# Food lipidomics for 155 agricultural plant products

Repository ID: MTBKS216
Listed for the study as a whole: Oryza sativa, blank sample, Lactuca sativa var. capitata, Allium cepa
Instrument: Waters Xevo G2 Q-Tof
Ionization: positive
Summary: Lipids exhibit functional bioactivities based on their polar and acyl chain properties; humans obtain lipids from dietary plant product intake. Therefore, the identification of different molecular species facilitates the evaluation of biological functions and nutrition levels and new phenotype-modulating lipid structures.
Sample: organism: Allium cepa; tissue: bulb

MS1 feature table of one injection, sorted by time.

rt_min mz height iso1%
10.00 188.959 8.1e2 -
10.00 1146.885 3.8e2 -
10.00 1228.137 3.0e2 -
10.01 689.492 6.7e2 -
10.01 1150.903 3.7e2 -
10.01 1058.972 3.4e2 -
10.01 226.182 2.9e2 -
10.02 170.134 9.6e2 -
10.02 149.027 5.5e2 -
10.02 691.526 3.5e2 -
10.02 129.100 7.5e2 -
10.03 693.451 4.0e2 -
10.03 338.336 3.7e2 -
10.03 129.105 3.5e2 -
10.03 959.901 3.2e2 -
10.04 190.959 8.6e2 -
10.04 1061.014 6.1e2 -
10.04 1059.988 8.6e2 -
10.04 188.956 7.3e2 -
10.04 1147.882 5.0e2 -
10.05 714.503 3.2e2 -
10.05 690.510 7.7e2 -
10.05 392.289 4.7e2 -
10.06 984.873 4.6e2 -
10.06 871.611 3.0e2 -
10.06 213.153 2.8e2 -
10.06 1148.893 4.8e2 -
10.06 712.458 4.0e2 -
10.07 1150.866 9.7e2 -
10.07 241.201 3.6e2 -
10.07 986.889 3.2e2 -
10.07 946.899 3.3e2 -
10.07 695.442 3.1e2 -
10.08 149.926 9.5e2 -
10.08 338.347 2.8e2 -
10.08 1149.866 6.0e2 -
10.08 1148.851 3.9e2 -
10.08 171.152 3.3e2 -
10.09 689.511 4.5e2 -
10.09 1150.903 5.3e2 -
10.09 118.085 5.2e2 -
10.09 986.923 4.2e2 -
10.09 693.455 3.5e2 -
10.09 946.860 2.7e2 94
10.10 241.207 4.9e2 -
10.10 139.124 4.4e2 -
10.10 169.127 3.6e2 -
10.10 338.341 4.7e2 -
10.10 573.481 3.4e2 -
10.11 125.103 4.1e2 -
10.11 1147.910 3.7e2 -
10.12 690.500 3.9e2 -
10.12 207.159 4.4e2 -
10.13 712.492 9.2e2 -
10.13 129.100 3.2e2 -
10.13 167.037 3.0e2 -
10.13 1149.882 4.7e2 -
10.13 427.385 2.8e2 -
10.14 1060.037 3.5e2 -
10.14 690.511 4.9e2 -
10.15 689.494 5.5e2 -
10.15 710.459 5.6e2 -
10.15 1149.855 4.3e2 -
10.15 946.886 3.3e2 -
10.16 188.957 9.7e2 -
10.16 972.912 6.0e2 -
10.16 167.033 4.2e2 -
10.17 974.897 7.4e2 -
10.17 409.378 4.9e2 -
10.17 188.954 6.0e2 -
10.18 241.201 5.6e2 -
10.18 850.851 3.0e2 -
10.19 392.281 5.9e2 -
10.19 693.431 5.7e2 -
10.19 972.894 9.3e2 64
10.19 950.861 7.8e2 -
10.19 118.087 2.9e2 -
10.20 207.161 3.6e2 -
10.20 951.840 5.8e2 49
10.20 710.471 4.4e2 -
10.21 338.345 3.8e2 -
10.21 935.884 3.1e2 -
10.21 711.484 2.8e2 -
10.21 190.960 6.4e2 -
10.21 908.862 4.4e2 -
10.22 991.855 3.3e2 -
10.22 950.844 9.4e2 -
10.22 951.863 5.0e2 -
10.22 171.148 4.2e2 -
10.22 111.091 2.8e2 -
10.22 951.821 5.5e2 66
10.22 690.502 5.5e2 -
10.22 427.379 3.6e2 -
10.22 712.501 3.5e2 -
10.22 893.536 2.9e2 -
10.23 871.557 3.6e2 62
10.23 1019.017 3.4e2 -
10.23 950.831 9.0e2 -
10.23 149.026 6.5e2 -
10.24 409.379 5.6e2 -
